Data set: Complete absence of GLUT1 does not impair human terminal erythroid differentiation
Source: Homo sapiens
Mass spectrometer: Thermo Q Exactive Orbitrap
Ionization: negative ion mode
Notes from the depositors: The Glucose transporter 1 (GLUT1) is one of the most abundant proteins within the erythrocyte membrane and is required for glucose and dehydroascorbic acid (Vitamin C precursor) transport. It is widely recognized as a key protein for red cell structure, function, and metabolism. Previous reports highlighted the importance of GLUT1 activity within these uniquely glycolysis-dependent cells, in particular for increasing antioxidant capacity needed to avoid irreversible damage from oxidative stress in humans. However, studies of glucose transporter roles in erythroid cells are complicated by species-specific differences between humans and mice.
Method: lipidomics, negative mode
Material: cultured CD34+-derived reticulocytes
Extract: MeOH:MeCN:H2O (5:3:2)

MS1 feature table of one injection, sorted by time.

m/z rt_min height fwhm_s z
876.146 2.17 1.4e4 3 -
335.223 2.17 1.1e4 3 -
351.217 2.17 1.1e4 2 -
406.242 2.18 1.2e5 3 1
809.391 2.18 2.7e4 2 -
340.096 2.18 2.1e4 3 -
510.320 2.19 2.2e4 3 -
403.195 2.19 2.2e4 4 -
1177.179 2.19 1.4e4 5 -
204.026 2.19 1.0e4 5 -
177.091 2.19 9.4e3 3 -
613.033 2.19 5.6e4 3 -
439.285 2.19 4.3e4 2 -
566.311 2.19 3.4e4 2 -
415.270 2.19 1.6e4 2 -
626.347 2.19 1.4e4 4 -
159.065 2.19 1.3e4 9 -
482.349 2.21 1.7e5 2 1
669.401 2.21 1.2e5 3 -
265.181 2.21 1.1e5 3 1
615.297 2.21 5.3e4 3 1
506.349 2.21 5.0e4 3 -
585.344 2.21 4.2e4 2 -
624.316 2.21 3.2e4 3 -
552.331 2.21 2.8e4 5 -
202.108 2.21 1.2e4 4 -
235.961 2.21 9.9e3 3 -
276.161 2.21 2.8e4 2 -
202.029 2.21 2.8e4 3 -
243.894 2.21 2.2e4 3 -
576.295 2.21 1.7e4 5 -
269.176 2.21 1.2e4 6 -
1157.169 2.21 1.1e4 3 -
373.045 2.22 6.1e4 3 -
522.284 2.22 4.7e4 3 -
397.307 2.22 4.7e4 2 -
450.359 2.22 4.1e4 3 -
166.040 2.22 4.1e4 3 -
597.305 2.22 3.2e4 4 -
167.037 2.22 3.1e4 2 -
150.008 2.22 2.5e4 2 -
701.333 2.22 1.4e4 3 -
211.097 2.22 1.3e4 5 -
234.150 2.23 4.3e4 3 -
401.164 2.23 3.5e4 3 -
575.341 2.23 2.9e4 3 -
237.974 2.23 2.0e4 11 -
323.259 2.23 1.9e4 17 -
174.933 2.23 1.8e4 48 -
203.999 2.23 1.6e4 12 -
257.212 2.23 1.5e4 5 -
166.098 2.23 1.3e4 12 -
244.155 2.23 1.2e4 5 -
602.333 2.24 1.1e5 3 -
638.332 2.24 1.0e5 3 1
307.195 2.24 9.7e4 2 -
683.323 2.24 5.0e4 3 -
311.259 2.24 4.2e4 18 -
403.231 2.24 3.9e4 2 -
639.263 2.24 3.7e4 2 -
699.321 2.24 2.8e4 2 -
275.202 2.24 2.7e4 2 -
687.412 2.24 2.1e4 3 -
177.102 2.24 1.2e4 7 -
139.075 2.24 1.1e4 9 -
243.197 2.24 1.1e4 5 -
267.172 2.24 1.1e4 4 -
309.244 2.25 5.9e4 6 -
313.275 2.25 2.5e4 6 -
481.296 2.25 2.5e4 2 -
689.416 2.25 2.4e4 2 -
421.203 2.25 5.8e4 2 -
424.178 2.25 5.0e4 2 -
645.389 2.25 4.5e4 2 -
355.286 2.25 4.3e4 3 -
136.056 2.25 4.2e4 2 -
503.285 2.25 3.8e4 2 -
619.350 2.25 1.7e4 6 -
509.327 2.25 1.4e4 4 -
231.143 2.25 1.4e4 23 -
356.112 2.25 1.2e4 2 -
284.162 2.25 1.2e4 6 -
157.061 2.25 1.2e4 5 -
201.905 2.25 1.1e4 7 -
504.310 2.26 1.3e5 2 1
557.336 2.26 1.2e5 2 1
415.264 2.26 7.7e4 2 -
429.286 2.26 4.5e4 4 -
409.236 2.26 3.0e4 2 -
581.321 2.26 2.6e4 2 -
340.116 2.26 2.5e4 4 -
249.892 2.26 2.2e4 49 -
267.233 2.26 1.8e4 9 -
283.192 2.26 1.6e4 12 -
220.873 2.26 1.3e4 7 -
167.090 2.26 1.3e4 5 -
438.177 2.26 1.0e4 6 -
358.242 2.27 1.2e5 2 -
357.192 2.27 2.5e4 4 -
295.189 2.27 2.0e4 5 -
606.342 2.27 1.7e4 3 -
168.066 2.27 1.7e4 61 -
537.322 2.28 1.6e5 2 1
417.211 2.28 1.1e5 5 1
465.322 2.28 8.5e4 4 1
600.318 2.28 4.5e4 2 -
678.363 2.28 3.2e4 3 -
597.344 2.29 9.9e4 4 1
582.282 2.29 3.8e4 4 -
411.290 2.29 2.6e4 2 -
380.148 2.29 2.5e4 6 -
237.186 2.29 2.0e4 19 -
571.349 2.29 1.7e4 9 -
242.005 2.29 1.4e4 6 -
141.053 2.29 1.3e4 20 -
305.249 2.30 1.2e5 3 -
528.274 2.30 8.4e4 2 -
313.239 2.30 7.6e4 3 -
629.003 2.30 4.4e4 2 -
266.103 2.30 3.0e4 3 -
536.336 2.30 2.4e4 3 -
209.093 2.30 1.4e4 9 -
238.948 2.30 1.4e4 3 -
156.102 2.30 1.4e4 8 -
395.208 2.30 1.0e5 3 1
524.336 2.30 9.6e4 4 -
414.359 2.30 6.2e4 2 -
398.328 2.30 4.4e4 2 -
1093.613 2.30 4.3e4 3 1
528.318 2.30 3.9e4 4 -
255.228 2.30 3.8e4 4 -
553.354 2.30 2.8e4 2 -
666.364 2.30 2.4e4 4 -
255.219 2.30 2.3e4 3 -
202.108 2.30 1.7e4 6 -
180.859 2.30 1.4e4 6 -
224.129 2.30 1.4e4 7 -
299.044 2.30 1.3e4 8 -
635.336 2.31 1.8e5 2 1
380.257 2.31 1.4e5 14 1
339.290 2.31 1.4e5 3 1
759.342 2.31 9.6e4 2 1
525.342 2.31 8.1e4 3 1
629.370 2.31 6.8e4 2 1
743.381 2.31 4.3e4 3 -
566.347 2.31 4.0e4 3 -
692.365 2.31 3.2e4 2 -
555.333 2.31 3.0e4 2 -
628.362 2.31 2.7e4 4 -
435.252 2.31 2.2e4 4 -
660.339 2.31 1.8e4 3 -
893.157 2.31 1.8e4 4 -
367.213 2.31 1.7e4 4 -
1117.212 2.31 1.4e4 7 -
384.258 2.33 1.8e5 2 -
351.221 2.33 4.9e4 2 -
661.346 2.33 1.6e4 3 -
229.108 2.33 1.3e4 5 -
664.420 2.33 1.1e5 3 -
333.244 2.33 5.4e4 4 -
363.221 2.33 4.3e4 2 -
251.202 2.33 3.9e4 7 -
168.835 2.33 1.8e4 11 -
634.324 2.33 1.5e4 4 -
341.306 2.33 1.3e4 2 -
369.312 2.34 7.1e4 3 -
696.374 2.34 2.7e4 3 -
260.166 2.34 1.6e4 16 -
682.357 2.34 1.2e4 2 -
755.438 2.35 1.2e5 3 1
685.397 2.35 3.9e4 5 1
511.343 2.35 2.7e4 2 -
431.227 2.35 2.2e4 5 -
392.257 2.35 1.3e4 5 -
154.098 2.35 1.3e4 5 -
444.406 2.36 3.6e4 4 -
523.343 2.36 3.6e4 3 -
237.950 2.36 1.2e4 4 -
139.075 2.36 1.2e4 3 -
557.321 2.37 1.3e5 2 1
636.350 2.37 1.2e5 2 1
540.330 2.37 8.9e4 2 -
353.216 2.37 8.8e4 3 -
622.373 2.37 5.7e4 2 -
440.374 2.37 5.3e4 3 -
710.389 2.37 3.3e4 3 -
638.367 2.37 2.1e4 5 -
219.175 2.37 2.1e4 6 -
277.197 2.37 1.7e4 6 -
1159.169 2.37 1.7e4 6 -
578.311 2.37 1.3e4 3 -
239.201 2.38 1.8e5 5 1
669.402 2.38 1.2e5 3 1
301.166 2.38 1.2e5 3 -
640.265 2.38 8.2e4 2 1
559.258 2.38 7.4e4 2 -
520.386 2.38 5.9e4 3 -
530.303 2.38 4.8e4 2 -
732.397 2.38 4.8e4 2 -
678.363 2.38 3.6e4 2 -
718.394 2.38 1.9e4 3 -
626.331 2.38 1.7e4 3 -
223.020 2.38 1.3e4 13 -
847.395 2.38 8.7e4 3 1
729.384 2.38 7.0e4 2 -
771.444 2.38 6.8e4 3 1
652.383 2.38 5.7e4 3 -
369.301 2.38 4.9e4 3 -
803.438 2.38 4.4e4 2 1
723.389 2.38 4.1e4 2 -
736.442 2.38 3.2e4 4 -
640.347 2.39 1.6e5 3 1
608.321 2.39 1.3e5 3 1
636.388 2.39 1.1e5 2 1
479.284 2.39 5.2e4 2 -
585.364 2.39 3.3e4 4 -
1028.157 2.39 1.6e4 16 -
201.858 2.39 1.6e4 45 -
582.342 2.40 1.6e5 2 1
397.224 2.40 1.0e5 3 1
301.217 2.40 7.7e4 2 -
515.232 2.40 4.7e4 3 -
479.337 2.40 4.4e4 2 -
568.327 2.40 4.4e4 3 -
379.213 2.40 3.1e4 4 -
536.300 2.40 3.0e4 2 -
198.077 2.40 1.8e4 22 -
210.113 2.40 1.4e4 5 -
149.060 2.40 1.3e4 5 -
203.999 2.40 1.3e4 5 -
596.238 2.41 5.2e4 3 1
489.278 2.41 4.5e4 2 -
258.901 2.41 3.4e4 22 -
673.423 2.41 3.0e4 5 -
483.382 2.41 2.0e4 4 -
309.205 2.42 1.7e5 2 -
347.259 2.42 1.5e5 3 1
550.315 2.42 1.3e5 2 1
682.394 2.42 1.1e5 2 1
594.342 2.42 6.0e4 2 -
393.301 2.42 5.2e4 2 -
380.148 2.42 1.8e4 5 -
168.835 2.42 1.5e4 10 -
167.090 2.42 1.3e4 8 -
403.180 2.43 1.5e5 3 -
365.237 2.43 1.1e5 3 -
385.169 2.43 9.3e4 2 -
307.264 2.43 8.9e4 2 -
726.457 2.43 6.8e4 2 1
317.179 2.43 5.0e4 2 -
433.332 2.43 3.1e4 3 -
706.418 2.44 4.5e4 2 -
443.302 2.44 3.7e4 9 -
325.275 2.44 3.5e4 14 -
633.321 2.44 2.9e4 2 -
375.291 2.44 2.5e4 4 -
152.910 2.44 2.0e4 39 -
257.151 2.44 1.4e4 11 -
238.913 2.44 1.4e4 4 -
159.938 2.44 1.3e4 6 -
211.097 2.44 1.3e4 4 -
1117.212 2.44 1.3e4 4 -
481.332 2.44 1.5e5 2 1
630.378 2.44 7.2e4 3 1
610.373 2.44 6.3e4 2 -
419.280 2.44 5.4e4 3 -
608.358 2.44 5.3e4 3 -
401.218 2.44 3.4e4 2 -
199.115 2.44 3.4e4 2 -
648.352 2.44 3.3e4 3 -
383.208 2.44 2.5e4 2 -
349.275 2.44 2.4e4 2 -
680.413 2.44 2.3e4 3 -
213.113 2.44 1.7e4 46 -
524.351 2.45 1.3e5 3 -
650.368 2.45 1.2e5 3 1
662.367 2.45 5.2e4 7 1
664.420 2.46 8.6e4 3 1
714.471 2.46 7.9e4 3 1
409.263 2.46 7.5e4 2 -
651.475 2.46 6.4e4 2 1
576.331 2.46 4.8e4 4 -
811.458 2.46 3.6e4 2 -
265.217 2.46 2.6e4 6 -
425.339 2.46 2.0e4 3 -
224.032 2.46 1.7e4 4 -
519.227 2.47 1.3e5 3 1
495.183 2.47 1.3e5 3 1
543.239 2.47 1.2e5 3 -
672.420 2.47 1.1e5 6 -
619.189 2.47 8.9e4 3 1
710.425 2.47 3.3e4 2 -
453.289 2.47 3.1e4 2 -
685.396 2.47 2.8e4 4 -
634.373 2.47 2.7e4 5 -
1121.646 2.47 2.4e4 3 -
466.329 2.47 2.4e4 2 -
202.029 2.47 2.2e4 13 -
464.314 2.47 2.2e4 3 -
164.020 2.47 1.4e4 8 -
228.979 2.47 1.4e4 5 -
773.485 2.48 1.7e5 2 1
347.154 2.48 9.3e4 2 -
831.400 2.48 8.9e4 3 1
755.450 2.48 7.2e4 3 1
553.354 2.48 4.1e4 2 -
836.480 2.48 3.8e4 2 -
707.394 2.48 3.5e4 4 -
493.354 2.48 2.3e4 3 -
222.125 2.48 1.7e4 7 -
225.007 2.49 1.1e5 3 -
494.325 2.49 7.4e4 4 1
578.347 2.49 7.3e4 3 1
327.254 2.49 7.3e4 4 -
437.268 2.49 6.6e4 3 -
694.430 2.49 3.8e4 3 -
718.394 2.49 2.6e4 5 -
571.334 2.49 1.8e4 4 -
221.066 2.49 1.4e4 6 -
192.114 2.49 1.2e4 3 -
153.868 2.49 1.2e4 4 -
457.317 2.49 1.3e5 3 1
521.328 2.49 5.4e4 3 -
383.317 2.49 3.6e4 3 -
335.221 2.49 2.7e4 4 -
467.374 2.49 1.7e4 3 -
283.192 2.49 1.6e4 7 -
638.405 2.50 1.2e5 3 1
678.435 2.50 1.1e5 3 1
397.224 2.50 9.8e4 3 1
327.233 2.50 9.7e4 2 1
489.278 2.50 8.9e4 3 1
419.257 2.50 6.3e4 2 -
329.191 2.50 4.0e4 2 -
627.354 2.50 3.0e4 2 -
225.926 2.50 2.4e4 37 -
255.227 2.50 2.1e4 4 -
210.949 2.50 2.0e4 9 -
231.943 2.50 1.1e4 4 -
436.283 2.51 1.2e5 2 1
306.135 2.51 7.2e4 3 -
418.293 2.51 4.3e4 2 -
438.299 2.51 4.2e4 2 -
481.300 2.51 3.3e4 6 -
493.332 2.51 2.8e4 2 -
385.169 2.51 2.7e4 2 -
504.310 2.51 2.4e4 5 -
415.319 2.51 1.9e4 3 -
227.990 2.51 1.5e4 5 -
217.108 2.51 1.2e4 5 -
566.383 2.52 9.5e4 3 1
501.366 2.52 3.2e4 3 -
246.895 2.52 2.3e4 40 -
604.362 2.52 1.7e4 3 -
248.140 2.52 1.5e4 7 -
342.273 2.52 1.4e4 2 -
567.297 2.52 1.3e4 4 -
327.182 2.52 1.8e5 2 -
209.949 2.52 1.7e5 12 -
594.378 2.52 6.2e4 4 1
146.862 2.52 5.1e4 28 -
403.180 2.52 4.0e4 3 -
389.270 2.52 3.1e4 4 -
387.203 2.52 3.0e4 2 -
752.437 2.52 2.9e4 2 -
466.294 2.52 2.2e4 3 -
199.901 2.52 1.7e4 10 -
720.446 2.52 1.7e4 2 -
255.222 2.52 1.7e4 3 -
146.024 2.52 1.5e4 5 -
325.079 2.53 1.3e5 2 -
795.463 2.53 1.0e5 2 1
592.362 2.53 5.0e4 2 -
678.399 2.53 3.8e4 3 -
719.513 2.53 3.2e4 2 -
165.836 2.53 1.8e4 21 -
780.468 2.53 1.7e4 2 -
708.446 2.54 1.6e5 3 1
669.401 2.54 1.5e5 3 1
537.359 2.54 5.3e4 2 -
455.350 2.54 2.7e4 4 -
306.077 2.54 1.6e4 3 -
332.174 2.54 1.5e4 3 -
486.380 2.55 1.6e5 3 1
477.265 2.55 1.6e5 3 -
432.308 2.55 9.4e4 2 -
552.368 2.55 9.0e4 3 1
415.234 2.55 8.9e4 3 -
371.292 2.55 7.6e4 3 -
732.397 2.55 7.4e4 3 -
361.263 2.55 7.1e4 3 -
369.312 2.55 5.1e4 2 -
429.334 2.55 4.4e4 2 -
507.369 2.55 3.7e4 4 -
341.306 2.55 3.5e4 2 -
554.383 2.55 3.4e4 3 -
199.115 2.55 3.3e4 2 -
457.365 2.55 3.3e4 3 -
651.390 2.55 3.2e4 4 -
836.567 2.55 3.1e4 3 -
